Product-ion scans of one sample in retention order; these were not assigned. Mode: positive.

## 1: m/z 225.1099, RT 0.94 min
m/e|I
225.1124|100
167.0700|14
207.1038|13
181.0858|12
208.1072|12
165.1280|11
147.0594|10
140.0589|10
146.0594|10
182.9210|9
108.0396|8
152.0839|8
127.0459|8
114.0941|8

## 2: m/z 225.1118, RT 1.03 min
m/e|I
225.1095|100
179.0789|15
207.0695|14
110.0691|11
156.0720|11
127.0429|10
207.0195|10
109.1044|9
114.0911|9
178.0863|9
111.0809|8
129.0514|8
115.9625|8
145.0662|8

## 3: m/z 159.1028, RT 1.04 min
m/e|I
141.0924|100
97.0643|56
159.1005|16
147.0183|9
128.9492|8
123.0824|7
95.0827|7
111.0799|7
106.9884|7
117.0953|6
117.9303|6
141.0395|6
154.0385|6
81.0709|6

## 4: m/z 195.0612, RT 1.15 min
m/e|I
195.0643|100
168.0569|18
135.0424|17
184.0590|15
139.0342|11
180.0439|11
136.9436|9
81.0659|8
89.0585|8
150.0650|8
165.0063|8
169.0585|8
95.0484|7
151.1080|7

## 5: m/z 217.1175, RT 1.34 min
m/e|I
183.1015|100
125.0610|15
99.0384|11
129.0750|11
165.0827|10
123.0840|9
191.0373|9
207.0092|9
154.0420|8
155.1030|8
127.0731|7
129.0198|7
157.0779|6
139.0298|6

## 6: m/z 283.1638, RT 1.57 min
m/e|I
89.0635|100
133.0860|81
121.1028|68
173.1365|68
281.1429|63
187.0039|60
255.0709|58
161.0595|56
256.0164|53
127.0864|51
170.0610|49
175.0798|49
142.1266|47
136.0741|46

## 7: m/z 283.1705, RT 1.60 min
m/e|I
177.1138|100
133.0818|75
89.0508|72
223.0925|72
131.0030|54
175.0686|51
265.1360|49
211.1010|47
95.0432|46
205.0451|46
203.0406|44
211.1422|44
127.0400|42
144.0577|42

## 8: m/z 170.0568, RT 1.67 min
m/e|I
141.0540|100
170.0530|35
109.0281|24
126.0308|23
111.0047|16
141.0926|10
142.0606|10
154.0255|8
111.0867|8
125.0615|7
128.9864|6
153.0897|6
151.0405|6
110.0303|4

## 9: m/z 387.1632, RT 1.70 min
m/e|I
387.1650|100
123.0481|15
385.1399|11
316.1078|11
355.0783|9
202.0854|7
287.1923|7
367.1606|7
297.0789|7
143.0710|6
193.0947|6
211.0922|6
167.0313|6
333.1700|6

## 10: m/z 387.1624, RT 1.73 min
m/e|I
387.1613|100
207.0943|11
307.1255|8
217.0891|8
385.2053|7
254.1499|7
161.0577|7
370.1939|6
171.8768|6
385.1807|6
385.2358|6
183.0666|6
185.0417|5
277.1336|5

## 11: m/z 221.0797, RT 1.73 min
m/e|I
221.0786|100
171.1113|13
177.1303|13
84.9649|10
86.0926|9
119.0028|8
160.0838|8
126.9875|8
107.0517|7
211.0544|7
170.0681|6
151.0384|6
194.0810|6
156.0321|6

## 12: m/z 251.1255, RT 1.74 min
m/e|I
251.1260|100
232.0745|7
217.7645|6
238.1070|6
147.0602|5
158.9938|5
215.1279|5
212.0068|5
189.0526|4
191.0924|4
148.1155|4
153.9796|4
128.0793|4
185.0110|3
